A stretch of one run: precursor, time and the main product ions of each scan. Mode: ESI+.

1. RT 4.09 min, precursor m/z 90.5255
88.024	999
79.020	534
88.128	524
88.002	336
88.310	208

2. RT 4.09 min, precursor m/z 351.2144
349.203	999
351.215	889
349.247	299
209.118	278
222.115	266
167.109	209
171.118	209
105.033	207
207.142	198
161.129	194

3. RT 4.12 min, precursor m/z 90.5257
88.024	999
79.045	458
79.017	434

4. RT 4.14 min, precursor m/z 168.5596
105.034	999
115.004	424
157.051	289
167.058	168
106.037	155
166.057	134
152.034	117
160.121	112
133.019	110
124.026	109

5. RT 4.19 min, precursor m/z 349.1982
349.198	999
258.097	283
339.140	207
293.180	148
114.091	139
97.068	135
333.205	132
347.184	126
237.104	117
232.129	115

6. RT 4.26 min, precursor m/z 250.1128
250.110	999
163.074	628
227.059	455
167.074	423
238.091	423
205.177	403
229.086	378
237.108	371
171.109	365
105.032	359

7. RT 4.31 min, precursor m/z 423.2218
304.160	999
258.101	963
387.241	349
217.141	254
295.154	248
117.092	213
163.078	207
245.111	189
127.112	180
245.142	174

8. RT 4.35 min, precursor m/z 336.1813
336.179	999
165.080	370
318.169	199
133.030	169
131.091	159
137.059	157
295.166	154
288.152	138
149.131	135
183.066	135

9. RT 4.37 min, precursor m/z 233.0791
233.079	999
172.095	250
200.093	229
230.094	217
187.064	205
209.065	199
191.140	187
201.093	187
202.101	187
184.095	184

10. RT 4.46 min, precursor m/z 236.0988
236.099	999
115.076	536
163.075	281
125.099	194
209.055	139
228.070	136
180.071	134
105.032	125
97.071	120
227.148	117

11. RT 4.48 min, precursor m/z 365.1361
365.137	999
363.214	143
163.086	126
227.059	125
312.067	104
137.093	100
279.101	100
329.145	95
345.109	94
207.192	93

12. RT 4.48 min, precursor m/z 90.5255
88.022	999
88.525	508
90.526	483
79.020	466

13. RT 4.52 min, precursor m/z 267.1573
267.156	999
249.145	329
246.075	226
241.092	201
213.135	169
190.116	156
229.076	144
250.197	140
241.129	138
105.076	132

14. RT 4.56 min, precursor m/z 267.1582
267.156	999
105.069	208
159.121	186
249.141	173
137.094	156
160.028	145
167.109	145
150.089	138
157.056	138
163.082	138

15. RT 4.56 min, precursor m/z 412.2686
412.268	999
394.262	419
222.145	370
240.160	366
172.133	272
220.131	268
410.257	266
326.231	236
341.241	227
377.232	223

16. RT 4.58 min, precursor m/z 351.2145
351.212	999
349.194	168
333.167	101
349.242	94
315.193	92
333.215	88
111.078	87
114.088	87
335.218	78
334.191	75

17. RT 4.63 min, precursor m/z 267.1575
267.156	999
221.068	187
251.165	185
163.077	175
127.081	149
152.109	149
203.108	145
234.105	143
110.068	131
216.159	131

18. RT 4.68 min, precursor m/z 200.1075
200.108	999
155.019	266
183.137	171
106.068	152
160.055	138
172.130	136
197.093	130
141.130	128
169.052	126
188.091	126

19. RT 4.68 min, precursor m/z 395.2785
173.136	999
378.273	826
295.228	770
127.114	708
393.229	606
359.251	597
137.093	520
312.071	510
395.284	484
341.245	479

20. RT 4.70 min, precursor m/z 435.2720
435.273	999
433.256	261
227.131	86
417.264	79
263.158	73
276.195	68
275.067	66
157.130	65
209.108	65
230.122	64

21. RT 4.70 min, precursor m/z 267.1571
267.157	999
206.152	177
207.138	129
224.164	124
231.181	99
193.126	95
203.114	88
243.143	85
248.116	85
249.186	85

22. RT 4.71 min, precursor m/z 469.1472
469.149	999
261.113	142
119.088	51
467.249	46
466.281	45
450.327	41
233.081	40
384.165	38
451.331	38
466.247	36

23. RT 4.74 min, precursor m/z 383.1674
383.168	999
349.234	225
323.148	219
121.101	148
123.116	139
381.183	121
195.141	118
135.117	114
327.270	111
210.148	103

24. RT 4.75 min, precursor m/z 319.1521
319.151	999
317.196	246
129.094	231
310.678	194
125.098	191
262.116	186
284.129	181
197.121	176
268.138	176
127.114	173

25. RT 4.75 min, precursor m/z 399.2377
399.238	999
379.250	596
211.132	423
227.126	403
195.100	386
109.099	382
194.126	358
229.072	337
250.093	325
381.258	304

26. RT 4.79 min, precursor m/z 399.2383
399.237	999
227.127	858
211.137	699
397.236	663
171.103	460
209.121	460
135.113	447
380.238	433
109.105	424
155.038	416

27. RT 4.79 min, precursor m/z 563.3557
563.363	999
561.341	582
261.148	179
337.110	166
261.108	148
151.073	124
352.233	113
547.369	107
149.100	105
161.091	92

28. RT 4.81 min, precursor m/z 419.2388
419.240	999
399.242	250
400.235	193
228.129	172
125.095	160
296.103	147
417.260	132
189.113	129
227.129	111
251.103	108

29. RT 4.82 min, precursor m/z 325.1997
121.100	999
307.193	910
306.204	785
198.118	767
325.204	651
207.138	642
228.108	642
200.088	633
277.079	633
289.163	625

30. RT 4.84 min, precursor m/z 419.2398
419.240	999
417.273	186
125.097	167
417.224	160
171.099	131
218.183	120
262.116	118
172.083	115
274.114	106
228.127	103

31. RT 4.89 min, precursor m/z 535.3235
535.321	999
533.306	620
184.072	334
350.221	317
419.241	270
518.317	253
393.225	247
233.159	230
218.127	223
193.119	198

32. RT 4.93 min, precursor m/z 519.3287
519.329	999
517.313	312
279.241	242
503.331	166
261.113	164
467.111	153
378.253	148
485.256	133
191.107	122
398.028	122

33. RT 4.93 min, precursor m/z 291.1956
275.199	999
249.132	891
157.072	880
237.208	880
159.117	741
217.197	730
227.178	709
275.166	709
171.880	698
205.091	698

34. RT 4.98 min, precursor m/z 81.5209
79.015	999

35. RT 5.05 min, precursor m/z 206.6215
194.104	999
204.117	850
123.041	804
164.963	758
107.088	724
149.100	724
177.101	701
195.083	701
195.045	678
202.104	678

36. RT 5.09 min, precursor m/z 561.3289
561.335	999
559.322	370
373.225	314
355.215	281
245.134	260
525.302	227
375.219	210
189.121	199
323.137	188
544.326	182

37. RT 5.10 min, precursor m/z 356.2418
356.240	999
163.074	490
171.116	414
272.209	370
338.239	323
137.096	309
295.077	287
281.141	280
249.248	276
119.087	269

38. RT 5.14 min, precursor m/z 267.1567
267.156	999
83.085	183
172.100	123
248.163	120
216.109	109
135.120	97
163.076	97
183.084	97
234.080	97
258.133	97

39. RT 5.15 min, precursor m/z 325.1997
325.198	999
309.208	737
109.105	560
323.128	542
289.183	465
152.110	452
305.197	443
279.148	327
133.110	319
280.148	310

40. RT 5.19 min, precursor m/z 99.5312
88.022	999
97.031	722
96.010	508

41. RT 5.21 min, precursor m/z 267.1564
267.159	999
93.071	155
249.140	131
167.112	105
109.100	102
228.105	101
237.077	98
86.104	95
197.012	90
97.104	87

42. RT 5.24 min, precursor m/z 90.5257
88.023	999
90.528	650
85.518	406
79.523	395
88.523	297
85.067	68
88.407	68

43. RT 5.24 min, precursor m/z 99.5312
97.028	999
96.010	458
79.015	165

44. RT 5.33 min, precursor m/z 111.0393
96.008	999
99.015	856
111.040	856
88.020	813
100.011	813
87.004	799
97.989	799
97.029	699
99.977	442
89.960	385

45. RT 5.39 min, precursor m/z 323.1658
323.164	999
176.083	485
321.113	237
259.169	173
161.060	157
147.080	137
321.200	127
151.076	122
133.068	117
307.191	112

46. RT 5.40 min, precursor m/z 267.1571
267.158	999
249.142	268
123.118	264
98.068	235
175.070	235
176.084	232
236.085	228
95.091	225
157.099	225
246.135	221

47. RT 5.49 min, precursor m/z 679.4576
365.136	999
337.105	646
679.460	641
366.139	154
338.106	145
367.210	91
365.229	75
367.141	72
365.190	66
213.039	48

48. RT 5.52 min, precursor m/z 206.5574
105.033	999
195.049	798
160.989	352
204.057	344
197.012	237
106.037	166
179.000	155
197.045	125
177.008	92
196.059	91

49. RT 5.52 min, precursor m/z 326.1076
326.108	999
149.060	990
105.033	485
150.063	148
189.040	127
303.080	111
207.047	88
307.265	79
251.081	70
225.060	66

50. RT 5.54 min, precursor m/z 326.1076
149.060	999
326.108	759
105.033	507
150.066	89
106.037	86
303.070	71
207.052	69
286.060	62
291.198	62
199.043	56

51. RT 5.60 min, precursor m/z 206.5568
105.034	999
195.051	578
204.056	386
197.012	265
160.992	253
106.038	229
179.003	202
186.042	82
96.088	58
98.040	57

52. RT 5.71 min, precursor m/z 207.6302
196.123	999
195.050	447
105.033	367
160.992	361
197.013	355
187.119	342
205.097	296
195.088	259
168.099	231
151.041	225

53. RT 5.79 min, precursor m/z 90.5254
88.024	999
81.521	536
79.523	514
90.525	441
88.519	125

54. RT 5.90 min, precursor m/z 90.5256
88.023	999
79.018	770
80.019	756
87.005	635
82.888	297
88.126	257
79.079	230

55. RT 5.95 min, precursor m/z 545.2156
261.110	999
262.114	169
259.086	41

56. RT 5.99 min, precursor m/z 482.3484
482.347	999
464.341	203
465.326	195
293.212	167
294.224	142
419.315	137
272.148	135
191.176	120
447.306	111
144.086	110

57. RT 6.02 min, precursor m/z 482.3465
482.348	999
464.347	146
171.101	102
293.214	92
465.337	82
467.378	78
275.199	75
306.048	75
334.096	75
480.326	73

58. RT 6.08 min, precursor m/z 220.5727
105.033	999
209.063	979
160.990	553
215.019	397
197.011	274
179.001	223
210.066	131
183.131	103
106.038	96
219.071	96

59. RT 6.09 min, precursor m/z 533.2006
362.128	999
105.033	309
503.138	264
363.132	235
163.076	207
531.362	133
504.134	130
160.990	100
275.124	82
164.077	66

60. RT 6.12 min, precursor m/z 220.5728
105.034	999
209.064	740
197.013	410
160.990	387
218.071	300
179.000	238
200.059	213
105.058	195
149.065	186
211.059	160

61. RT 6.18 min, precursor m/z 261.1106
261.114	999
188.101	235
105.074	229
111.116	226
254.273	219
250.084	213
245.233	206
110.062	200
107.087	190
161.999	190

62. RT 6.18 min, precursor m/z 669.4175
669.419	999
325.323	183
163.077	146
666.498	115
169.105	113
666.456	110
365.132	109
406.323	109
366.143	100
666.394	92

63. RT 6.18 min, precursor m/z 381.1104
381.112	999
193.125	289
175.114	230
127.110	219
299.235	212
251.756	209
234.997	202
119.088	198
271.150	198
323.276	198

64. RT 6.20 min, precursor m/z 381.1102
381.110	999
271.152	200
133.091	164
254.210	159
157.100	157
231.133	155
99.047	147
345.205	145
141.122	143
364.293	136

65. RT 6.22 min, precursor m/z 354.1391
163.076	999
105.034	996
354.138	838
293.121	482
294.126	304
106.037	146
173.013	145
181.033	128
303.082	112
123.083	109

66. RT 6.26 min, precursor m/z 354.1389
105.034	999
163.075	816
354.138	634
293.120	212
164.077	87
106.038	84
336.248	78
227.124	73
147.079	69
276.209	68

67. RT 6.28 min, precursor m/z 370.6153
105.034	999
163.075	908
164.079	135
311.060	76
194.970	69
234.997	56
253.017	56
91.055	54
198.133	54
151.151	52

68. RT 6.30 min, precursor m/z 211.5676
105.034	999
149.060	680
179.003	676
160.989	319
132.885	286
197.016	249
107.038	228
209.067	228
175.152	216
91.998	211

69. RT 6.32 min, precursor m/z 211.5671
105.033	999
149.058	846
209.064	557
197.017	277
105.054	262
207.759	218
105.016	212
153.034	200
179.000	192
203.053	192

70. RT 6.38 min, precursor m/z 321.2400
321.241	999
263.238	266
125.096	183
281.248	178
266.294	161
313.065	161
83.090	152
211.172	150
282.245	139
107.084	134

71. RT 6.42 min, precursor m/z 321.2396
321.242	999
263.237	197
137.131	151
89.062	150
266.079	142
267.080	136
267.239	136
280.118	136
207.000	128
247.049	128

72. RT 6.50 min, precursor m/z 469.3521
469.352	999
107.088	324
467.322	189
95.088	188
233.066	185
331.180	156
276.153	155
177.110	153
467.810	152
111.115	138

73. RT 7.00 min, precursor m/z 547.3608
547.361	999
545.368	392
503.321	86
340.212	78
487.358	64
459.293	45
545.849	45
539.853	42
318.707	35
177.115	34

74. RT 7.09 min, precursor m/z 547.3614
547.362	999
545.366	477
503.326	137
261.112	90
133.087	69
337.118	68
257.179	63
507.295	56
322.157	55
545.453	55

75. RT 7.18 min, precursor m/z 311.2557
311.255	999
139.109	128
137.138	99
229.215	99
275.199	92
82.027	89
83.085	85
135.120	82
295.221	82
109.105	79

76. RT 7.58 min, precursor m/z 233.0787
233.078	999
172.097	234
141.068	101
214.132	91
109.098	87
231.133	86
160.990	80
158.077	79
217.186	72
174.102	68

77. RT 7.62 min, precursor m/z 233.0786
233.078	999
172.096	155
173.104	127
106.073	89
197.012	82
214.112	75
87.043	69
168.106	65
163.106	62
150.123	61

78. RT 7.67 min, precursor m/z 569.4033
569.404	999
337.106	47
338.104	28
179.075	26
555.899	25
147.077	25
133.084	25
537.320	24
271.223	23
297.741	23

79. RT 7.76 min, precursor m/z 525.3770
525.377	999
485.361	174
486.368	106
483.316	74
523.342	58
481.367	47
89.061	43
481.334	38
523.856	33
216.133	32

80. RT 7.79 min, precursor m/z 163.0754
163.073	999
105.033	697
122.075	263
124.084	257

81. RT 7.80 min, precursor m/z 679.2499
365.136	999
337.106	526
366.138	235
338.112	118
676.475	78
337.146	72
677.482	69
651.491	66
677.436	65
233.076	60

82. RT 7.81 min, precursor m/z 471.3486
453.339	999
249.146	541
203.174	497
217.196	480
425.339	469
469.358	447
357.251	442
457.336	442
241.196	436
284.245	425

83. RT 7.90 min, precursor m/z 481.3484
481.347	999
479.332	190
294.211	118
439.328	112
241.102	111
478.343	111
457.328	102
383.211	99
465.382	99
436.291	98

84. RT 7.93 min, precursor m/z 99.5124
97.008	999
99.509	456

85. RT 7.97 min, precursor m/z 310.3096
293.289	999
271.282	526
275.275	511
157.176	496
280.179	473
142.116	466
194.112	451
239.099	451
100.077	443
198.175	436

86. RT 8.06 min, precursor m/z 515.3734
191.181	999
187.148	911
395.333	871
185.118	783
173.084	749
95.087	581
472.344	567
189.137	554
437.337	533
321.243	486

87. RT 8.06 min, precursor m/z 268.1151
268.115	999
172.098	697
186.112	625
87.051	285
175.109	276
109.107	272
85.104	268
106.067	268
249.152	255
101.058	251

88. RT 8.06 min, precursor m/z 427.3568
217.198	999
215.178	915
161.135	873
391.341	806
425.292	747
302.258	697
171.133	689
93.072	655
235.196	613
244.220	613

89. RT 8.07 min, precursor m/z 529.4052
529.406	999
486.371	449
485.363	232
527.386	195
225.110	125
217.160	112
337.109	110
95.088	108
138.029	108
177.130	107

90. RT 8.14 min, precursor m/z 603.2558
365.135	999
261.112	450
600.442	382
366.137	336
601.451	224
251.091	157
177.161	151
397.330	134
178.054	132
218.163	130

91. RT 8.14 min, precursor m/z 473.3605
473.357	999
471.344	873
427.357	792
231.208	555
229.192	474
471.418	444
428.359	409
175.136	383
261.112	363
439.369	343

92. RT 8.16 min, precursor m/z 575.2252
337.106	999
365.132	573
261.113	556
573.421	441
187.099	281
262.114	222
117.098	199
199.137	174
163.075	172
572.408	167

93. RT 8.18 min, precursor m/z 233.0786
233.079	999
87.046	158
172.097	91
177.101	90
188.104	90
137.087	82
111.045	75
130.093	75
190.104	72
101.060	67

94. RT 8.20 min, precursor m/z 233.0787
233.079	999
172.099	290
204.127	140
174.100	108
168.075	98
187.118	98
112.078	95
91.888	72
122.086	62

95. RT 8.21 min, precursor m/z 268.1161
268.119	999
186.112	531
172.099	471
110.106	232
101.058	206
123.078	186
251.135	186
266.145	186
161.096	179
198.102	173

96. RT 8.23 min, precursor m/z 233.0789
233.079	999
172.098	562
86.062	140
123.089	136
173.104	121
132.043	117
139.895	89
164.080	83
190.904	78
87.044	70

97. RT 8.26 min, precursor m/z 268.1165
268.116	999
172.092	526
87.047	393
186.110	343
207.109	216
101.060	210
208.102	190
191.140	176
185.137	173
187.117	173

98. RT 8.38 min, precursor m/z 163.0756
105.033	999
163.072	942
106.038	357
123.074	250
96.933	164
116.971	136

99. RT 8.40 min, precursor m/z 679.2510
365.138	999
337.104	384
366.141	159
338.108	135
261.110	103
677.477	96
367.148	79
339.113	71
439.202	59
366.194	57

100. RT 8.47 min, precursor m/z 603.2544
365.135	999
261.111	449
366.139	406
601.460	103
601.412	92
127.116	78
175.109	76
167.004	74
512.194	74
600.634	70

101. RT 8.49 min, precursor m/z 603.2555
365.136	999
261.113	515
601.459	316
366.139	226
252.128	136
134.091	102
249.220	94
199.127	92
206.139	92
180.926	91

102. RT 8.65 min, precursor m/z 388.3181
388.317	999
149.022	318
354.198	184
163.078	164
324.298	158
304.093	155
113.133	152
101.060	149
243.974	149
290.170	149

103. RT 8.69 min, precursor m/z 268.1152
268.116	999
186.113	923
208.093	425
172.099	292
249.148	257
101.060	213
139.873	122
210.185	122
229.226	122
108.079	117

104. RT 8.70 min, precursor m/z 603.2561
365.136	999
261.112	575
366.140	272
254.099	142
172.102	118
337.105	113
601.465	109
600.454	104
174.097	98
253.152	96

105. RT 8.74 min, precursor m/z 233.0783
233.079	999
172.095	323
87.045	215
200.060	127
106.067	115
185.888	113
223.148	93
228.159	90
173.104	88
191.129	88

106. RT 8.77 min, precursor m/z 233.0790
233.080	999
172.099	301
173.099	237
217.218	147
174.102	140
158.078	114
231.139	110
87.042	108
127.061	99
169.889	97

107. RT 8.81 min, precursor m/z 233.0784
233.078	999
172.098	468
171.908	107
87.043	104
173.104	100
108.891	88
197.110	84
126.103	74
191.099	71
216.112	69

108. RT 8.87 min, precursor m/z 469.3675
469.364	999
467.371	543
147.128	337
466.377	307
225.199	289
239.126	285
254.104	280
219.981	276
232.123	276
267.064	267

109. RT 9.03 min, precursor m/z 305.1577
305.160	999
262.841	255
136.072	231
167.104	191
303.146	191
95.087	178
249.132	178
197.079	171
105.029	164
192.123	164

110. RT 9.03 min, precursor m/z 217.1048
217.106	999
131.086	275
162.097	193
215.099	189
158.080	182
161.102	182
130.970	157
153.936	157
90.973	132
148.981	121

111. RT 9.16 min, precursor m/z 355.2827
355.283	999
353.348	209
186.029	130
109.103	121
212.135	115
331.763	113
311.166	111
170.148	109
338.332	102
284.176	96

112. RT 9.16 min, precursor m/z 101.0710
101.071	999
101.105	233
100.109	213
100.950	127

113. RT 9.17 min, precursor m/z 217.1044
217.104	999
177.125	212
209.923	205
101.060	193
134.071	190
200.105	190
201.125	187
173.112	158
158.080	139
176.110	139

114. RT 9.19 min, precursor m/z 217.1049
217.106	999
175.107	335
134.075	320
101.060	290
174.103	285
116.087	266
159.064	266
132.078	256
148.978	251
90.973	246

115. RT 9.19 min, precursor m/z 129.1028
129.102	999
84.047	140

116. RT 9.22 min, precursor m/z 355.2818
355.281	999
353.352	342
216.048	135
339.104	125
184.206	110
90.977	98
310.836	98
317.028	98
138.127	95
184.889	95

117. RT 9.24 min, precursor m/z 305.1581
305.159	999
303.142	341
303.193	191
80.946	162
203.197	156
95.087	153
175.981	150
200.108	141
269.125	141
96.924	136

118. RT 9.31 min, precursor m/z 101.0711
101.069	999
100.077	257
101.108	231
101.030	157

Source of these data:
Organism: Homo sapiens
Instrument: maXis (Bruker Daltonics maXis series)
Preparation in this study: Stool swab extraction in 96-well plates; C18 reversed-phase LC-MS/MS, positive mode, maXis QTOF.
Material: human stool
Study: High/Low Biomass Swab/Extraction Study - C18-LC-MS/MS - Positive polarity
